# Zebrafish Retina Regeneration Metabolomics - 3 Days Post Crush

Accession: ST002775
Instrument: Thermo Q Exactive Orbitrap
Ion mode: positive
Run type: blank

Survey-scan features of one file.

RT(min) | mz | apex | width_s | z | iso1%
7.11 | 489.790 | 3.6e4 | 16 | - | -
7.11 | 236.172 | 3.3e4 | 12 | - | -
7.11 | 199.133 | 3.3e4 | 52 | - | -
7.11 | 436.342 | 3.1e4 | 50 | - | -
7.13 | 482.806 | 4.7e4 | 15 | - | -
7.13 | 194.102 | 3.6e4 | 34 | - | -
7.13 | 467.808 | 2.8e4 | 12 | - | -
7.15 | 274.990 | 3.6e4 | 17 | - | -
7.15 | 264.253 | 3.2e4 | 184 | - | -
7.16 | 350.857 | 6.0e4 | 23 | - | -
7.16 | 324.928 | 3.2e4 | 14 | - | -
7.16 | 413.866 | 3.0e4 | 6 | - | -
7.18 | 310.113 | 4.9e4 | 74 | - | -
7.18 | 390.850 | 4.4e4 | 19 | - | -
7.18 | 97.040 | 2.8e4 | 9 | - | -
7.20 | 115.088 | 2.9e4 | 27 | - | -
7.20 | 192.138 | 2.7e4 | 8 | - | -
7.22 | 374.835 | 5.9e4 | 24 | - | -
7.22 | 126.055 | 4.4e4 | 241 | - | -
7.22 | 634.739 | 4.4e4 | 19 | - | -
7.22 | 270.891 | 3.3e4 | 16 | - | -
7.22 | 550.217 | 3.2e4 | 9 | - | -
7.22 | 98.072 | 3.0e4 | 4 | - | -
7.23 | 632.739 | 5.8e4 | 44 | - | -
7.23 | 295.903 | 4.5e4 | 22 | - | -
7.23 | 494.793 | 4.3e4 | 21 | - | -
7.25 | 234.908 | 4.7e4 | 47 | - | -
7.27 | 268.891 | 4.9e4 | 58 | - | -
7.27 | 583.976 | 4.5e4 | 40 | - | -
7.27 | 408.029 | 4.2e4 | 10 | - | -
7.27 | 222.891 | 4.1e4 | 16 | - | -
7.27 | 396.817 | 3.8e4 | 21 | - | -
7.29 | 140.996 | 5.2e4 | 27 | - | -
7.29 | 213.941 | 4.5e4 | 23 | - | -
7.29 | 272.185 | 4.0e4 | 607 | - | -
7.29 | 114.957 | 3.7e4 | 14 | - | -
7.29 | 187.096 | 2.5e4 | 6 | - | -
7.30 | 152.057 | 5.9e4 | 39 | - | -
7.30 | 139.988 | 3.4e4 | 13 | - | -
7.30 | 262.051 | 3.3e4 | 7 | - | -
7.30 | 187.133 | 2.8e4 | 22 | - | -
7.32 | 506.006 | 6.1e4 | 23 | - | -
7.32 | 114.094 | 6.0e4 | 28 | - | -
7.32 | 193.159 | 3.2e4 | 34 | - | -
7.34 | 161.969 | 6.1e4 | 24 | - | -
7.34 | 145.954 | 5.8e4 | 27 | - | -
7.34 | 131.962 | 3.7e4 | 17 | - | -
7.34 | 168.123 | 2.9e4 | 8 | - | -
7.34 | 752.698 | 2.7e4 | 10 | - | -
7.36 | 195.930 | 5.1e4 | 30 | - | -
7.36 | 516.775 | 3.6e4 | 20 | - | -
7.36 | 147.984 | 3.3e4 | 32 | - | -
7.37 | 292.284 | 3.5e4 | 111 | - | -
7.37 | 292.873 | 3.4e4 | 13 | - | -
7.37 | 238.952 | 3.3e4 | 12 | - | -
7.37 | 174.992 | 3.3e4 | 8 | - | -
7.37 | 252.108 | 2.8e4 | 12 | - | -
7.37 | 240.131 | 2.7e4 | 10 | - | -
7.39 | 88.040 | 3.6e4 | 52 | - | -
7.39 | 209.190 | 3.4e4 | 66 | - | -
7.39 | 330.008 | 3.3e4 | 24 | - | -
7.39 | 137.096 | 3.3e4 | 7 | - | -
7.39 | 244.873 | 3.2e4 | 12 | - | -
7.39 | 101.079 | 2.4e4 | 6 | - | -
7.41 | 335.125 | 3.0e4 | 19 | - | -
7.41 | 306.300 | 2.7e4 | 5 | - | -
7.43 | 334.303 | 2.6e4 | 16 | - | -
7.46 | 605.958 | 4.4e4 | 66 | - | -
7.46 | 276.071 | 3.2e4 | 14 | - | -
7.48 | 286.056 | 4.1e4 | 77 | - | -
7.48 | 206.121 | 3.1e4 | 15 | - | -
7.48 | 99.044 | 2.9e4 | 10 | - | -
7.48 | 165.127 | 2.8e4 | 10 | - | -
7.50 | 148.097 | 3.8e4 | 201 | - | -
7.50 | 193.107 | 2.8e4 | 7 | - | -
7.51 | 393.291 | 3.3e4 | 23 | - | -
7.51 | 131.962 | 2.6e4 | 9 | - | -
7.53 | 290.873 | 5.4e4 | 49 | - | -
7.53 | 313.029 | 4.3e4 | 35 | - | -
7.53 | 205.159 | 3.8e4 | 21 | - | -
7.53 | 544.918 | 3.8e4 | 25 | - | -
7.53 | 219.114 | 3.6e4 | 254 | - | -
7.53 | 162.058 | 3.3e4 | 6 | - | -
7.53 | 293.945 | 3.3e4 | 26 | - | -
7.53 | 165.147 | 3.3e4 | 38 | - | -
7.53 | 166.107 | 3.0e4 | 38 | - | -
7.53 | 131.070 | 2.3e4 | 5 | - | -
7.55 | 283.967 | 6.2e4 | 41 | - | -
7.55 | 174.992 | 3.1e4 | 6 | - | -
7.55 | 213.149 | 2.8e4 | 23 | - | -
7.55 | 157.074 | 2.4e4 | 5 | - | -
7.57 | 534.762 | 3.3e4 | 35 | - | -
7.57 | 115.089 | 3.2e4 | 25 | - | -
7.57 | 306.300 | 2.8e4 | 19 | - | -
7.58 | 108.074 | 2.8e4 | 16 | - | -
7.60 | 250.880 | 6.0e4 | 48 | - | -
7.60 | 219.005 | 3.1e4 | 13 | - | -
7.62 | 114.090 | 4.9e4 | 135 | - | -
7.62 | 109.065 | 2.8e4 | 7 | - | -
7.65 | 312.855 | 5.3e4 | 45 | - | -
7.65 | 276.071 | 3.1e4 | 23 | - | -
7.65 | 323.128 | 2.8e4 | 6 | - | -
7.67 | 114.094 | 5.0e4 | 25 | - | -
7.67 | 436.785 | 3.9e4 | 30 | - | -
7.67 | 162.128 | 3.8e4 | 9 | - | -
7.67 | 297.916 | 3.6e4 | 52 | - | -
7.67 | 144.102 | 3.0e4 | 13 | - | -
7.67 | 264.253 | 3.0e4 | 24 | - | -
7.67 | 164.136 | 2.9e4 | 26 | - | -
7.69 | 261.917 | 5.5e4 | 42 | - | -
7.69 | 550.217 | 3.3e4 | 21 | - | -
7.69 | 212.143 | 3.0e4 | 16 | - | -
7.71 | 171.076 | 5.4e4 | 95 | - | -
7.71 | 154.942 | 3.6e4 | 24 | - | -
7.71 | 173.117 | 3.5e4 | 72 | - | -
7.71 | 158.081 | 2.4e4 | 5 | - | -
7.72 | 140.962 | 5.3e4 | 38 | - | -
7.72 | 127.039 | 4.6e4 | 57 | - | -
7.72 | 332.279 | 3.9e4 | 454 | - | -
7.72 | 271.227 | 2.6e4 | 10 | - | -
7.74 | 238.901 | 5.7e4 | 49 | - | -
7.74 | 398.831 | 5.5e4 | 48 | - | -
7.74 | 358.201 | 4.8e4 | 137 | - | -
7.74 | 332.331 | 4.3e4 | 132 | - | -
7.74 | 193.159 | 3.3e4 | 8 | - | -
7.76 | 362.831 | 6.1e4 | 46 | - | -
7.76 | 181.988 | 2.6e4 | 4 | - | -
7.77 | 310.860 | 6.2e4 | 35 | - | -
7.77 | 190.979 | 4.6e4 | 23 | - | -
7.77 | 151.123 | 3.4e4 | 27 | - | -
7.79 | 282.865 | 4.1e4 | 23 | - | -
7.79 | 102.055 | 3.2e4 | 15 | - | -
7.81 | 160.144 | 4.4e4 | 10 | - | -
7.81 | 174.135 | 3.9e4 | 5 | - | -
7.81 | 278.872 | 3.8e4 | 49 | - | -
7.81 | 178.009 | 3.3e4 | 31 | - | -
7.81 | 157.074 | 3.2e4 | 14 | - | -
7.83 | 367.044 | 3.9e4 | 45 | - | -
7.83 | 252.189 | 3.0e4 | 23 | - | -
7.84 | 147.149 | 5.4e4 | 26 | - | -
7.84 | 153.948 | 4.6e4 | 20 | - | -
7.84 | 260.883 | 3.5e4 | 35 | - | -
7.84 | 243.026 | 3.4e4 | 27 | - | -
7.84 | 174.992 | 3.3e4 | 98 | - | -
7.84 | 334.303 | 2.7e4 | 10 | - | -
7.88 | 180.904 | 3.4e4 | 46 | - | -
7.88 | 162.128 | 3.4e4 | 51 | - | -
7.88 | 94.066 | 3.3e4 | 76 | - | -
7.88 | 112.112 | 2.9e4 | 8 | - | -
7.88 | 152.016 | 2.8e4 | 10 | - | -
7.88 | 164.136 | 2.6e4 | 6 | - | -
7.90 | 173.117 | 3.1e4 | 21 | - | -
7.90 | 219.005 | 2.9e4 | 5 | - | -
7.91 | 384.813 | 3.8e4 | 31 | - | -
7.91 | 393.291 | 3.3e4 | 9 | - | -
7.91 | 193.159 | 3.0e4 | 20 | - | -
7.91 | 168.123 | 2.8e4 | 51 | - | -
7.91 | 75.056 | 2.5e4 | 6 | - | -
7.93 | 222.889 | 3.3e4 | 12 | - | -
7.93 | 507.981 | 3.1e4 | 13 | - | -
7.93 | 306.272 | 2.8e4 | 10 | - | -
7.95 | 324.877 | 3.8e4 | 48 | - | -
7.95 | 192.148 | 2.6e4 | 10 | - | -
7.95 | 347.996 | 2.5e4 | 6 | - | -
7.97 | 160.097 | 4.2e4 | 298 | - | -
7.97 | 115.089 | 3.4e4 | 26 | - | -
7.97 | 147.984 | 2.6e4 | 13 | - | -
7.98 | 346.859 | 5.4e4 | 39 | - | -
7.98 | 296.882 | 4.2e4 | 57 | - | -
7.98 | 242.284 | 3.0e4 | 82 | - | -
7.98 | 97.065 | 2.9e4 | 24 | - | -
7.98 | 236.907 | 2.9e4 | 14 | - | -
7.98 | 306.300 | 2.7e4 | 18 | - | -
7.98 | 293.196 | 2.7e4 | 30 | - | -
7.98 | 136.074 | 2.6e4 | 20 | - | -
8.00 | 170.092 | 5.5e4 | 53 | - | -
8.00 | 217.999 | 5.4e4 | 22 | - | -
8.00 | 244.911 | 4.5e4 | 39 | - | -
8.00 | 254.899 | 4.2e4 | 21 | - | -
8.00 | 245.945 | 4.2e4 | 46 | - | -
8.00 | 332.842 | 4.1e4 | 31 | - | -
8.00 | 272.906 | 4.1e4 | 17 | - | -
8.00 | 306.871 | 3.5e4 | 24 | - | -
8.00 | 259.025 | 2.9e4 | 8 | - | -
8.00 | 362.875 | 2.6e4 | 8 | - | -
8.02 | 133.097 | 5.8e4 | 12 | - | -
8.02 | 304.894 | 3.6e4 | 24 | - | -
8.02 | 144.102 | 2.8e4 | 6 | - | -
8.02 | 172.133 | 2.6e4 | 8 | - | -
8.02 | 240.131 | 2.3e4 | 6 | - | -
8.04 | 402.978 | 4.1e4 | 40 | - | -
8.04 | 115.087 | 3.3e4 | 27 | - | -
8.04 | 249.907 | 3.3e4 | 6 | - | -
8.04 | 157.074 | 3.0e4 | 4 | - | -
8.04 | 99.056 | 2.5e4 | 8 | - | -
8.04 | 101.079 | 2.5e4 | 7 | - | -
8.04 | 613.159 | 2.3e4 | 8 | - | -
8.05 | 199.133 | 2.7e4 | 4 | - | -
8.05 | 225.016 | 2.7e4 | 4 | - | -
8.07 | 169.159 | 2.5e4 | 6 | - | -
